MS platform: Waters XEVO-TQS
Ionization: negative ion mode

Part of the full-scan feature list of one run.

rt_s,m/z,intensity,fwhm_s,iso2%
563,190.931,7.5e6,12,-
563,190.739,7.3e6,8,-
563,190.803,7.0e6,8,-
563,190.611,6.7e6,8,-
563,191.059,6.5e6,8,-
563,161.986,6.1e6,6,-
563,161.730,5.9e6,8,-
563,161.858,5.9e6,6,-
563,191.123,5.9e6,8,-
563,161.794,5.6e6,8,-
563,161.474,5.3e6,6,-
563,161.602,5.1e6,18,-
563,161.538,4.9e6,6,-
563,190.419,4.9e6,8,-
563,161.666,4.3e6,10,-
563,161.922,4.1e6,8,-
563,162.050,4.0e6,10,-
563,259.447,3.7e6,10,-
563,259.383,2.6e6,8,-
565,259.511,4.2e6,10,-
567,332.826,5.4e6,8,-
567,330.713,4.7e6,10,-
569,223.653,3.7e6,8,-
569,207.836,2.1e6,10,-
569,224.037,2.0e6,12,-
571,223.973,2.9e6,10,-
571,223.461,1.9e6,10,-
571,123.563,1.7e6,8,-
571,223.909,1.6e6,10,-
571,123.947,1.5e6,8,-
573,61.507,3.7e6,16,-
573,123.755,2.0e6,12,-
573,297.098,1.3e6,16,-
573,240.558,1.3e6,10,-
579,61.443,2.8e6,10,-
581,195.157,8.0e5,18,-
585,178.636,7.7e5,14,-
587,311.376,1.4e6,18,-
589,79.183,6.1e5,10,-
591,94.745,1.5e6,12,-
